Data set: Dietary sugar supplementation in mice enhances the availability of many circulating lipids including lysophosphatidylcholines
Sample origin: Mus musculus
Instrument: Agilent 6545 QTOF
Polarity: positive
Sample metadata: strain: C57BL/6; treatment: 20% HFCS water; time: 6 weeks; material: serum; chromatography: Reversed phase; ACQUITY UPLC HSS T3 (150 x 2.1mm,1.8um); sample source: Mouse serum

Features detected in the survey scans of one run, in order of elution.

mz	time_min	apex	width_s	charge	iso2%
184.2	1.47	7.3e2	5	-	-
303.1	1.47	7.2e2	6	-	-
267.1	1.47	6.2e2	3	-	-
230.2	1.47	5.6e2	6	-	-
183.1	1.47	5.1e2	19	-	-
223.1	1.47	4.8e2	16	-	-
355.2	1.47	4.5e2	3	-	-
199.1	1.47	3.6e2	14	-	-
231.1	1.48	1.3e3	4	-	-
275.1	1.48	9.1e2	3	-	-
264.9	1.48	6.7e2	7	-	-
192.1	1.49	1.0e3	5	-	-
314.2	1.49	7.9e2	5	-	-
164.0	1.49	7.7e2	7	-	-
242.9	1.50	9.3e2	10	-	-
253.2	1.50	6.3e2	7	-	-
342.2	1.50	5.2e2	6	-	-
203.1	1.52	1.3e3	5	-	-
440.9	1.52	8.8e2	13	-	-
428.3	1.52	7.6e2	2	-	-
462.8	1.52	5.6e2	7	-	-
638.8	1.52	4.0e2	12	-	-
516.3	1.52	1.2e3	2	-	-
245.1	1.52	1.1e3	9	-	-
300.7	1.52	9.7e2	4	-	-
330.2	1.52	6.9e2	3	-	-
391.8	1.52	4.7e2	5	-	-
474.3	1.52	4.6e2	7	-	-
593.4	1.52	4.2e2	3	-	-
267.1	1.52	3.8e2	7	-	-
434.8	1.53	6.7e2	3	-	-
191.1	1.53	6.0e2	4	-	-
456.8	1.53	4.6e2	5	-	-
311.2	1.53	4.4e2	5	-	-
237.0	1.53	4.4e2	13	-	-
267.2	1.53	4.3e2	11	-	-
868.6	1.53	3.5e2	2	-	-
593.9	1.53	3.3e2	4	-	-
648.4	1.53	3.3e2	5	-	-
513.4	1.54	2.3e3	4	1	-
